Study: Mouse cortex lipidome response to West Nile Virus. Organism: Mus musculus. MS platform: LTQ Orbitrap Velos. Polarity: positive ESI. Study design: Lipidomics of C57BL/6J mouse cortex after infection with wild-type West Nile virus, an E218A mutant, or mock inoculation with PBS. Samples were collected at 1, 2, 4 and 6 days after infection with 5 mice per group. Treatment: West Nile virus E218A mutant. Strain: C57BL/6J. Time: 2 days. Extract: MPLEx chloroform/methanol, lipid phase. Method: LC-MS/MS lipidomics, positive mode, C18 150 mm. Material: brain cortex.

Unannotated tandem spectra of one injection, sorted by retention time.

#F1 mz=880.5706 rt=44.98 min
183.9348 999
185.0056 260
695.5448 120
185.9528 73
552.3459 53
551.4079 51
569.3795 45
570.4209 38

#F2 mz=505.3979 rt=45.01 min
487.4381 999
460.3832 593
469.7253 128
201.0982 116
405.4722 86
259.2810 84
400.8981 66
307.2136 65
290.3363 64
451.2621 61
281.2081 60
382.3813 60
377.3539 57
365.3466 46
429.1827 44
275.3301 31
488.3414 29
447.4505 27
411.0694 26

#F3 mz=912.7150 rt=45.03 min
727.5376 999
894.6791 717
652.4674 685
650.4242 683
651.5731 580
895.5005 451
665.6024 446
648.6362 445
649.4081 301
853.5419 293
814.5988 288
747.4116 270
875.8746 254
771.4752 230
868.5883 228
512.3725 226
825.6266 224
827.4834 197
633.5902 184
834.5483 178
497.1740 173
390.2592 169

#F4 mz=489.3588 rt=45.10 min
472.3796 999
471.4026 618
350.3972 330
406.3022 206
208.0070 75
473.3682 67
388.3354 49
206.0644 36
294.3543 29

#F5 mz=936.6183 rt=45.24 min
878.6575 999
918.5690 737
919.5825 516
849.2198 485
782.7667 432
917.8782 408
838.4528 383
816.6559 378
890.9584 331
836.9691 330
892.6967 316
385.1525 310
623.4442 280
876.5090 272
678.7021 245
864.6615 236
701.5503 227
704.0260 222
747.7899 208
709.7749 206
866.3910 200
769.5026 189

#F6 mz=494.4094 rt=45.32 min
439.2903 999
411.4445 183
353.4305 164
434.4197 134
477.3752 123
438.2328 104
382.2951 101
449.2696 85
458.2953 67
475.5029 52
476.3004 46

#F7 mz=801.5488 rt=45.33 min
758.6947 999
601.3975 827
742.7888 721
620.5983 524
660.5929 446
678.5577 435
491.2806 410
638.7694 366
745.6328 363
783.3623 291
618.7626 211
475.2392 165
655.2904 133
453.9378 117
721.3975 97

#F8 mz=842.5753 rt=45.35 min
718.5989 999
512.4900 74
510.4135 70
720.3610 61
675.5842 41
717.6381 38
626.5693 37
788.0096 36
465.1500 31
820.5863 29
528.8300 21

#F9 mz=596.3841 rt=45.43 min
439.2029 999
383.1398 447
495.2646 117
327.0774 72

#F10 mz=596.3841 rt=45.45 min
551.5121 999
342.3742 701
550.9016 621
386.1439 545
223.2066 454
487.4344 280

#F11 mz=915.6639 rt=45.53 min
915.6635 999
469.3040 553
897.4167 114
730.4093 83
759.3027 78
376.1351 46
470.4459 44
880.7355 42
898.5095 40
732.1881 35
599.4133 34
491.7119 30
871.3314 25
857.4916 24
828.5673 24
820.7603 23
529.9878 22
817.4946 20
855.5972 19
237.1318 18
235.0259 15
293.0768 13

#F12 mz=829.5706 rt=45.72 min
742.5801 999
770.3822 612
811.2358 371
547.2155 343
309.3572 339
673.5637 338
741.7090 313
518.2208 268
645.6649 220
763.4557 157
453.3564 107
771.8802 63
411.2784 60

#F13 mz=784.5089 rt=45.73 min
184.0730 999
599.5065 288
313.2737 278
686.4247 102
686.5341 67
347.6783 64
345.3757 63
629.2905 63
456.9536 60
320.9360 59
253.8801 59
207.9970 59
214.0997 58
301.8938 57
325.7864 56
226.0159 56
498.9800 55
174.9855 54
113.0647 53
310.3735 52
158.1929 50
667.8702 49

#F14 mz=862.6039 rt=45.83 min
677.5300 999
803.3209 381
764.5776 295
775.6006 215
676.5876 205
679.2410 163
675.6646 132
777.5051 90
771.6010 44
655.7819 41
845.4426 36
844.5769 31
742.8041 27
668.2239 26
524.3058 24
614.3561 23
491.5780 23
605.1438 23
469.0000 21
824.7256 21
513.2504 21

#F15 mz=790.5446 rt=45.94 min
649.5580 999
772.5692 594
463.2877 164
341.4076 148
399.2609 89
464.4177 87
524.4527 85
422.9510 82
773.4601 70
650.7141 64
447.4100 61
747.6544 57
693.8192 52
509.2798 51
506.7921 47
350.4075 46
692.4786 44
503.4124 40
659.2010 38
352.2305 37
433.3915 37
291.1321 37

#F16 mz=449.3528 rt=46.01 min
149.0230 999
150.0262 659
151.0281 148
449.3588 122
121.1202 59
321.1411 50
143.8226 46

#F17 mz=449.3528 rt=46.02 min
291.0880 999
290.1407 936
141.1078 650
289.1209 444
142.0815 411
431.4076 293
143.1870 230
85.1024 198
99.0516 190
309.2247 150
308.2316 147
100.1293 106
432.4372 77
149.0268 59
307.3394 40
313.2603 38
405.2633 33
140.1801 32
165.1838 30
150.0430 28
404.3338 28
151.0811 26

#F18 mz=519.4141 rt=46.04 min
501.4082 999
463.3425 139
459.3799 111
483.4225 108
473.1843 102
487.5104 101
503.2265 74
474.2349 74
207.1470 67
499.9614 64
461.4016 57
460.4376 55
313.1764 53
281.0211 49
445.2516 47
234.9306 41
449.4928 41
405.3740 39
476.1263 37
123.0735 35
456.3252 35
462.3928 29

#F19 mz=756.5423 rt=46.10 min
184.0009 999
184.9687 280
697.5828 123
469.3495 71
391.4180 70
483.4366 67
658.4653 58
475.3323 56
576.6470 54
488.3935 52
696.6587 51
573.4932 41
737.6801 40
738.6664 38
482.1953 36
601.6827 35
739.5154 35
468.4119 32
186.1107 31
527.6842 29
643.6355 28
674.5109 28

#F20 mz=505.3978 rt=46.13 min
460.3753 999
487.5127 443
473.3757 362
488.3947 155
477.2619 93
445.3370 80
297.0644 74
308.1494 57
283.2416 44
322.2818 43
285.1858 43
237.9746 36
403.3373 29
407.2030 20

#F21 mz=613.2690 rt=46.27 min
595.6628 999
327.3723 796
399.3741 426
243.1778 394
339.3714 324
407.3733 311
328.1089 291
445.2747 245
171.0321 169

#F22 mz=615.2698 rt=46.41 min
598.1818 999
239.1350 284
342.0291 134
241.1962 85
240.1454 65
340.9640 51
340.0089 43
596.3103 25
570.2833 23

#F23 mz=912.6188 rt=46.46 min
912.6138 999
727.5436 292
853.4790 141
729.3224 95
827.6202 89
652.5811 68
825.5310 45
286.9758 37
725.5426 29
630.3079 22
854.6149 21
726.5907 18
894.6625 17
826.4518 17
895.8689 15
810.4932 15
814.7809 14
878.6241 13
816.4266 10
259.8329 10
751.1191 10
297.2695 9

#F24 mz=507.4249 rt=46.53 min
448.3394 999
153.1307 662
489.2025 650
420.2553 613
243.2179 595
379.3582 501
441.2896 406
238.1235 360
471.3804 358
477.1122 252
271.0311 249
395.4530 212
490.3204 200
279.2705 198
253.0209 159
163.0249 141

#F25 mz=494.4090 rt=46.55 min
449.4294 999
448.3538 174
439.2179 103
477.3600 103
404.3312 68
476.4574 53
205.2384 43
464.2964 42
411.3056 41
195.1218 39
380.4476 38
323.2295 38
434.3157 27
367.1954 22
422.2579 20

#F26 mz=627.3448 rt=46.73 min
340.3061 999
341.3344 739
339.3304 689
343.4181 147
270.2731 83
591.5339 62
394.2912 43
266.3116 43
380.2487 42
271.2778 39
288.2361 38
267.1621 37
439.2938 33
171.0248 30
173.1997 30
218.0360 29
202.2379 29
203.1773 28
327.2725 27
556.3091 27
143.0168 26
204.1192 26

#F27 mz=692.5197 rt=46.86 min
183.9660 999
622.4742 66
637.4484 64
672.1235 54
461.4258 53
247.1141 49
676.5917 46
455.1575 45
436.1812 43
620.7510 40
318.3761 37
483.3799 36
618.5554 34
185.1210 32
426.3566 31
686.3890 29
635.0874 28
193.2153 27
648.0550 25
481.2833 23
547.5665 22

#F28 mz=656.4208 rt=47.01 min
499.2391 999
555.3022 637
611.3647 141
443.1767 58

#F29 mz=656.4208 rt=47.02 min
611.4644 999
371.3515 139
639.5544 77
638.6819 50
373.7929 49
269.2089 49
467.4118 48
570.6697 32
596.1365 29
353.3131 27
419.3239 27
194.9416 26

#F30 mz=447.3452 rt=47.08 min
289.0666 999
141.0595 549
307.1317 196
148.9260 100
99.0612 97
85.1079 71

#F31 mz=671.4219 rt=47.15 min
612.3987 999
653.6835 428
573.4990 369
654.5330 332
611.3737 253
613.4584 251
652.8898 172
523.4843 162
595.6934 146
311.3024 121
385.2493 105
626.5145 105
578.8139 97
312.2589 77
430.2879 64
532.5621 64
535.2997 63
417.2852 60
378.2444 59
583.4932 57
283.2131 56
431.3417 51

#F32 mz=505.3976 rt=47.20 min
487.5007 999
281.1818 251
473.3826 236
237.2617 184
446.3735 150
431.3717 146
226.2062 128
253.2571 116
451.3664 116
455.2746 116
432.9646 103
223.0694 74
268.0104 69
283.2825 65
222.0800 56

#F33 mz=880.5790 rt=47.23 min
183.9550 999
552.2261 760
695.5560 314
793.4849 185
487.2024 176
553.2763 148
373.2055 98
837.4900 91
735.6185 84
530.3083 66
550.4561 48
838.4371 45
570.4302 27
568.4205 23

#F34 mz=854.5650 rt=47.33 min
795.4613 999
767.4823 808
184.0307 687
671.7092 298
770.0011 106
568.2887 92
794.5247 91
796.4795 83
836.5797 80
670.6737 60
594.4117 59
526.4148 51
669.4434 26
766.4708 23
504.2294 22

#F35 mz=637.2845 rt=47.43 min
637.2872 999
449.1307 897
99.0263 357
147.1167 292
393.0671 127
260.9743 127
197.0028 78
369.1642 65
337.0036 46
255.0237 44
189.1634 44
181.0081 43
311.0865 40
257.0392 40
313.1016 34
161.1322 31
223.0515 29
133.1010 28
159.0203 24
91.0542 22
178.9924 19
581.2340 18

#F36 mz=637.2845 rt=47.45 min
581.2209 999
449.1960 808
450.0989 729
327.2794 412
582.2427 145
369.2261 144
525.1997 97
371.0555 87
526.2036 82
393.1234 77
313.2372 72
370.2865 63
257.0837 61
279.0842 54
145.0667 53
185.0623 52
293.2506 52
309.1718 47
131.0164 45
142.9825 42
311.0864 40
187.0775 40

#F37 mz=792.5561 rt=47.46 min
184.0757 999
464.4083 405
774.6687 289
651.4486 285
509.3141 256
691.4432 204
510.1460 180
496.3099 134
582.4124 128
705.5349 128
694.5013 122
737.4810 119
609.6130 115
385.3140 96
568.2239 96
669.7974 96
526.4268 78
295.1392 70
310.3732 54
462.3778 49

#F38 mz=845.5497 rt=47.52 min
207.9977 999
660.5074 273
120.9660 234
184.0729 153
638.5212 118
225.1000 82
287.2374 80
270.7463 77
269.2285 70
350.4174 63
125.9705 62
461.2598 61
194.9995 58
339.1088 57
91.0664 55
254.1998 54
309.8314 52
426.8025 51
223.2509 50
548.1572 49
713.8806 49
121.0600 48

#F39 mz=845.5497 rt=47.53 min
809.4310 999
208.0753 975
757.5455 913
511.3519 904
744.6029 878
723.4196 812
731.7231 778
535.3424 755
699.1747 728
803.6409 584
225.2038 578
591.2780 535
651.1219 494
722.8016 432
747.4263 364
786.4755 345
810.8035 260
758.5348 257
623.5845 219

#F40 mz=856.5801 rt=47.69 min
671.4742 999
183.9735 734
286.8875 539
769.5819 461
649.5449 151
287.8936 124
758.5790 124
207.9282 86
551.5999 51
689.5844 48
838.6749 44
546.4368 27
837.8508 26
797.5798 25
672.5975 24
812.7836 20

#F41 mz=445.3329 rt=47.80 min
428.3397 999
362.2488 504
429.3058 405
205.9892 270
363.2599 126
170.1057 61
240.2649 46
171.1264 25
306.3390 25
207.0215 20

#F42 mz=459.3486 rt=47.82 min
442.2880 999
376.2537 417
205.9653 187
443.3221 160
170.0363 91
377.2410 67
254.2585 33
407.1688 28
320.3623 26

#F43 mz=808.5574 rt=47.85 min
623.5634 999
790.6509 455
184.0276 309
667.5229 302
710.6915 276
601.6118 211
721.6938 142
671.5762 119
765.6825 105
207.9545 89
392.3204 82
416.1874 70
467.4224 61
544.8479 60
749.7737 59
646.8827 58
628.7472 54
482.1891 52
527.3553 47
748.6222 47
421.2499 46
575.2820 44

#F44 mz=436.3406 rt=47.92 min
391.2451 999
418.4138 208
324.9638 149
322.9983 70
419.4734 67
210.8863 54
324.1112 48
400.4001 36
378.3085 32
212.9949 31
404.3543 28
391.8593 28
311.3464 27
212.1202 26
251.1147 26
244.2634 22
370.2902 20
322.2426 20

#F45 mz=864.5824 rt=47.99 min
183.9802 999
784.6958 423
607.6116 414
258.0784 346
763.6313 327
766.6509 120
805.5260 117
554.3905 107
679.4213 106
846.7122 87
681.6279 70
769.4846 68
806.8513 62
385.2690 42
566.3784 42
400.2021 41
398.2277 41
692.5068 40
201.0521 38
697.7148 35
680.3925 35
801.6661 34

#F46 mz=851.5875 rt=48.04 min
102.0549 999
184.0730 162
732.5698 112
279.2670 91
772.5624 41
95.0849 29
97.1007 26
105.0704 24
728.5817 24
106.8689 21

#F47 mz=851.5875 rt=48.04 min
607.5184 999
324.2509 325
806.5959 275
566.2892 247
385.2413 178
732.6166 102
496.3574 86
772.7067 30
833.6816 24
805.4792 23

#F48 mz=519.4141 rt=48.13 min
501.4839 999
253.2078 415
474.3928 395
461.2739 243
357.0638 156
473.3270 118
510.8860 116
503.1860 116
355.1805 105
458.2920 100
459.2980 93
463.4939 91
492.4981 73
411.3113 73
215.2004 69
289.0414 68
335.3963 65
387.3361 63
137.0996 62
455.3028 59
439.3847 56
491.7858 56

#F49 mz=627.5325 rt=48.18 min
627.5280 999
371.2524 934
313.3148 580
345.2733 390
341.3614 377
203.1723 361
199.0589 228
239.2427 215
265.1945 203
215.2248 200
130.9669 174
201.2079 165
247.1437 149
315.3658 141
159.0590 135
339.2957 132
145.0911 129
161.0917 127
175.1274 127
609.5747 125
255.2746 116
223.1311 116

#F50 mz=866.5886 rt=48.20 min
866.5861 999
779.5327 855
648.4280 263
681.6625 232
786.6260 193
848.5538 178
725.6083 162
803.9380 106
792.4839 80
649.2101 73
660.4170 70
849.4600 67
753.6134 61
683.3363 59
791.5210 54
584.3618 53
568.3956 49
184.0434 47
507.3043 47
603.6165 46
765.5266 46
379.2180 45

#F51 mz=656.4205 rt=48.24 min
499.2387 999
555.3018 694
611.3640 161
443.1769 46

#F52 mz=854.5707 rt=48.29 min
753.5706 999
184.0112 616
221.8948 426
767.4454 301
633.5114 199
795.6475 190
588.3809 183
836.9257 106
768.0616 105
655.4863 98
713.4930 96
609.5834 72
822.4603 71
687.7148 59
669.5719 53
487.2823 51
671.5778 47
287.0038 44
746.9476 44
411.4200 44
796.6099 37
649.5118 35

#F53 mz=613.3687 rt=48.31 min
557.2859 999
556.3879 263
327.2377 168
501.2525 82
500.2935 37

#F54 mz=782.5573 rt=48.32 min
184.0213 999
185.0089 320
186.1100 136
641.6263 34
723.5663 23

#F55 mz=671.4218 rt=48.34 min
385.2356 999
612.4220 187
269.1357 106
613.3937 69
203.1035 42
611.5916 31
201.1914 30
653.5250 29
608.6783 28
654.5572 25
171.0609 22
361.2967 22

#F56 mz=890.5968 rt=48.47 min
691.5461 999
789.4696 522
831.3485 109
890.6086 102
705.5978 89
689.4386 76
650.1927 74
749.3969 73
872.3489 59
239.0748 55
580.2418 52
637.6035 51
756.3196 48
606.3109 43
857.3711 43
549.4582 42
704.4919 42
707.3890 42
748.3970 41
653.5306 35
767.3586 34
858.5031 32

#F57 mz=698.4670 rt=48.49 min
499.2397 999
555.3029 708
469.2756 599
331.1304 212
470.2826 173
588.6411 147
519.9716 146
474.6750 135
307.0821 134
602.4986 129
593.0132 126
399.9712 125
534.8100 125
667.3980 124
460.3446 122
225.0430 119
107.9152 116
265.8846 100

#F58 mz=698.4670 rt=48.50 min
469.3411 999
470.3845 746
611.4426 631
680.5493 405
600.4961 393
679.8430 319
653.4222 269
641.9038 154
604.4974 144
413.1624 127
662.4301 124
357.1151 109
516.4698 108
560.5214 96
418.2410 94
387.3244 93
322.0923 89
160.1669 89
385.4524 89
228.2605 87
414.3415 81
388.3661 81

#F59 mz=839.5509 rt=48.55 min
654.5257 999
741.7336 318
652.4786 296
653.5716 198
739.5883 59
821.6469 41
807.6274 39
738.5537 38
418.4915 33
527.4318 30
507.3842 28
583.0392 27
765.5219 25
668.9049 24
454.2965 22
713.5334 20
341.3317 20

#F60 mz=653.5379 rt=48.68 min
342.3126 999
341.2946 669
343.2815 668
368.3115 203
171.1174 138
169.0513 135
199.0882 134
183.0631 133
185.1151 133
145.0670 128
294.1775 127
159.0705 120
201.2022 118
184.0814 111
369.2649 108
157.0532 108
172.1035 106
213.1095 105
170.0685 103
186.1645 100
212.1047 97
268.2129 97

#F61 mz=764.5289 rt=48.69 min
579.5422 999
623.4156 269
578.5625 200
577.5175 174
184.0461 112

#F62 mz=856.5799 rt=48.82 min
183.9536 999
684.3451 141
856.5920 106
671.5273 64
568.5204 64
838.4419 60
528.5465 50
569.1826 46
420.0200 37
491.4836 28

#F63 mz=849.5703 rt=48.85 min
578.5066 999
831.5640 681
654.6685 511
664.5555 497
790.5625 490
577.5658 458
651.5059 428
762.5228 360
819.5758 340
583.4807 284
667.5331 263
833.0144 259
751.8552 247
184.1154 242
695.6718 231
480.0164 225
653.6422 199
520.2712 191
652.5736 188
626.5626 183
391.2885 182
624.5429 148
